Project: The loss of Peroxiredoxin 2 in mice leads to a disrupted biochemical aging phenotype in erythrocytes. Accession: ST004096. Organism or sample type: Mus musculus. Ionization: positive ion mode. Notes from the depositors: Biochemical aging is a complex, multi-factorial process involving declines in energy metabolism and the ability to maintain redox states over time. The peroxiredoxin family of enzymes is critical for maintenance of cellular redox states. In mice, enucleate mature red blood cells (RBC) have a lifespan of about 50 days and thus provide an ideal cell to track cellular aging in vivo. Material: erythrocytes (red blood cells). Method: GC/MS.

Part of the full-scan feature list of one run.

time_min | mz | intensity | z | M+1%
14.73 | 146.2 | 1.8e6 | - | -
14.73 | 173.2 | 1.7e6 | - | -
14.73 | 203.2 | 1.7e6 | - | -
14.73 | 106.1 | 1.6e6 | - | -
14.73 | 94.1 | 1.5e6 | - | -
14.73 | 108.2 | 1.5e6 | - | -
14.73 | 217.3 | 1.4e6 | - | -
14.73 | 157.1 | 1.3e6 | - | -
14.73 | 189.2 | 1.3e6 | - | -
14.73 | 175.2 | 1.2e6 | - | -
14.73 | 134.1 | 1.2e6 | - | -
14.73 | 122.1 | 1.2e6 | - | -
14.73 | 215.2 | 1.2e6 | - | -
14.73 | 201.2 | 1.2e6 | - | -
14.73 | 177.2 | 1.1e6 | - | -
14.73 | 56.1 | 1.1e6 | - | -
14.73 | 233.3 | 1.1e6 | 1 | 25
14.73 | 77.1 | 1.1e6 | - | -
14.73 | 92.1 | 1.1e6 | - | -
14.73 | 193.2 | 1.0e6 | - | -
14.73 | 171.2 | 1.0e6 | - | -
14.73 | 185.2 | 1.0e6 | - | -
14.73 | 214.3 | 9.4e5 | - | -
14.73 | 155.2 | 9.3e5 | - | -
14.73 | 127.1 | 8.6e5 | - | -
14.73 | 142.2 | 8.0e5 | - | -
14.73 | 245.3 | 7.7e5 | - | -
14.73 | 246.3 | 7.6e5 | - | -
14.73 | 68.2 | 7.5e5 | - | -
14.73 | 162.2 | 7.5e5 | - | -
14.73 | 273.3 | 7.4e5 | - | -
14.73 | 80.1 | 7.0e5 | - | -
14.73 | 197.2 | 7.0e5 | - | -
14.73 | 156.1 | 6.8e5 | - | -
14.73 | 367.5 | 6.8e5 | - | -
14.73 | 174.2 | 6.7e5 | - | -
14.73 | 228.3 | 6.4e5 | - | -
14.73 | 169.1 | 6.2e5 | - | -
14.73 | 325.1 | 6.1e5 | - | -
14.73 | 172.2 | 5.5e5 | - | -
14.73 | 101.1 | 5.4e5 | - | -
14.73 | 78.1 | 5.2e5 | - | -
14.73 | 103.1 | 4.8e5 | - | -
14.73 | 61.1 | 4.5e5 | 1 | 4
14.73 | 352.3 | 4.5e5 | - | -
14.73 | 202.3 | 4.4e5 | - | -
14.73 | 212.2 | 4.4e5 | - | -
14.73 | 283.2 | 4.3e5 | - | -
14.73 | 183.2 | 4.2e5 | - | -
14.73 | 53.1 | 4.2e5 | - | -
14.73 | 54.2 | 4.1e5 | - | -
14.73 | 186.2 | 4.0e5 | - | -
14.73 | 182.2 | 3.7e5 | - | -
14.73 | 198.2 | 3.6e5 | - | -
14.88 | 206.5 | 6.3e5 | - | -
14.95 | 341.1 | 6.3e5 | - | -
15.00 | 340.7 | 4.1e5 | - | -
15.08 | 72.6 | 6.5e5 | - | -
15.10 | 206.3 | 5.1e5 | - | -
15.21 | 206.6 | 8.5e5 | - | -
15.30 | 72.2 | 3.7e5 | - | -
15.40 | 206.1 | 3.8e5 | - | -
15.47 | 72.5 | 3.6e5 | - | -
15.51 | 282.1 | 3.8e5 | - | -
15.52 | 206.4 | 4.8e5 | - | -
15.56 | 206.1 | 3.5e5 | - | -
15.76 | 206.2 | 3.5e5 | - | -
15.85 | 72.3 | 4.3e5 | - | -
15.92 | 311.3 | 3.8e5 | - | -
16.20 | 280.7 | 3.6e5 | - | -
16.39 | 311.3 | 1.0e6 | 1 | 25
16.39 | 72.3 | 3.5e5 | - | -
16.59 | 206.2 | 4.3e5 | - | -
16.62 | 72.6 | 6.0e5 | - | -
16.90 | 206.4 | 4.6e5 | - | -
16.94 | 206.3 | 3.5e5 | - | -
17.22 | 206.5 | 4.1e5 | - | -
17.64 | 206.2 | 3.7e5 | - | -
17.91 | 72.5 | 5.5e5 | - | -
17.96 | 206.3 | 4.0e5 | - | -
